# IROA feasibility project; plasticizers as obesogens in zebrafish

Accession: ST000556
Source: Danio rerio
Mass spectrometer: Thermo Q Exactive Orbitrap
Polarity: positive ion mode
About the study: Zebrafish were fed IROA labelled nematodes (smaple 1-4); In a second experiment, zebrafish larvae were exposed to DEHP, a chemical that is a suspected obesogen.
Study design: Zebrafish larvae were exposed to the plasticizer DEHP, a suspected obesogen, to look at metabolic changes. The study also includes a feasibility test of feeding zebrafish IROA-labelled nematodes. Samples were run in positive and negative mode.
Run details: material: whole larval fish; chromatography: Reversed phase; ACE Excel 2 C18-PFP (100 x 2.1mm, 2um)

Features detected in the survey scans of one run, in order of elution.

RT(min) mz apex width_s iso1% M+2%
0.06 140.057 4.1e5 1 - -
0.06 155.974 2.5e5 1 - -
0.06 125.082 1.6e5 1 - -
0.06 88.050 1.6e5 1 - -
0.06 136.062 1.4e5 1 - -
0.06 120.513 1.4e5 1 - -
0.06 116.045 1.2e5 1 - -
0.06 122.964 3.5e5 1 - -
0.06 103.955 2.8e5 1 - -
0.06 338.342 2.7e5 1 - -
0.06 197.001 2.5e5 1 - -
0.06 157.973 1.8e5 1 - -
0.06 121.966 1.3e5 1 - -
0.06 250.177 1.3e5 1 - -
0.06 85.051 1.2e5 1 - -
0.06 146.515 1.2e5 1 - -
0.06 120.015 9.4e4 1 - -
0.06 143.081 1.6e5 1 - -
0.06 165.113 1.4e5 1 - -
0.06 97.076 8.4e4 1 - -
0.07 117.139 4.2e5 1 - -
0.07 285.893 3.6e5 1 - -
0.07 91.006 3.5e5 1 - -
0.07 91.008 3.1e5 1 - -
0.07 70.991 2.6e5 1 - -
0.07 113.518 2.4e5 1 - -
0.07 125.071 2.0e5 1 - -
0.07 108.015 1.7e5 1 - -
0.07 92.503 1.7e5 1 - -
0.07 88.004 1.6e5 1 - -
0.07 116.107 1.5e5 1 - -
0.07 119.517 1.3e5 1 - -
0.07 92.006 9.9e4 1 - -
0.07 190.978 9.1e4 1 - -
0.07 135.969 8.6e4 1 - -
0.07 153.993 4.2e5 1 - -
0.07 137.988 4.1e5 1 - -
0.07 127.961 4.1e5 1 - -
0.07 107.517 4.0e5 1 - -
0.07 185.982 3.9e5 1 - -
0.07 72.937 3.9e5 1 - -
0.07 168.987 3.6e5 1 - -
0.07 300.920 3.6e5 1 - -
0.07 305.897 3.5e5 1 - -
0.07 259.893 3.4e5 1 - -
0.07 157.480 3.3e5 1 - -
0.07 78.501 3.2e5 1 - -
0.07 102.509 3.1e5 1 - -
0.07 234.956 3.0e5 1 - -
0.07 132.531 2.9e5 1 - -
0.07 119.025 2.8e5 1 - -
0.07 96.961 2.7e5 1 - -
0.07 86.506 2.6e5 1 - -
0.07 163.490 2.6e5 1 - -
0.07 114.964 2.6e5 1 - -
0.07 201.991 2.5e5 1 - -
0.07 91.024 2.4e5 1 - -
0.07 79.996 2.4e5 1 - -
0.07 136.468 2.3e5 1 - -
0.07 326.919 2.2e5 1 - -
0.07 226.012 2.1e5 1 - -
0.07 143.040 2.0e5 8 - -
0.07 72.081 1.9e5 1 - -
0.07 102.532 1.9e5 1 - -
0.07 149.474 1.8e5 1 - -
0.07 142.991 1.7e5 1 - -
0.07 145.972 1.7e5 1 - -
0.07 129.979 1.7e5 1 - -
0.07 130.533 1.7e5 1 - -
0.07 128.107 1.6e5 1 - -
0.07 119.523 1.6e5 1 - -
0.07 104.512 1.5e5 1 - -
0.07 86.006 1.5e5 1 - -
0.07 302.917 1.5e5 1 - -
0.07 330.916 1.4e5 1 - -
0.07 160.964 1.2e5 1 - -
0.07 87.506 9.0e4 1 - -
0.07 94.546 6.5e4 1 - -
0.07 130.492 6.4e4 1 - -
0.07 192.994 5.1e4 1 - -
0.07 147.970 2.6e5 1 - -
0.07 193.929 2.6e5 1 - -
0.07 130.522 2.5e5 1 - -
0.07 138.495 8.9e4 1 - -
0.07 126.989 7.6e4 1 - -
0.07 119.090 6.9e4 8 - -
0.07 132.475 5.9e4 1 - -
0.08 119.013 3.4e5 2 - -
0.08 149.988 1.4e5 1 - -
0.08 169.998 1.3e5 3 - -
0.08 129.066 8.9e4 13 - -
0.08 195.993 1.7e5 4 - -
0.08 126.972 1.5e5 3 - -
0.08 156.966 1.4e5 12 - -
0.08 167.998 1.2e5 2 - -
0.08 128.971 1.2e5 2 - -
0.08 226.974 1.0e5 2 - -
0.08 128.950 8.4e4 17 - -
0.08 116.524 7.3e4 2 - -
0.09 134.045 1.1e5 33 - -
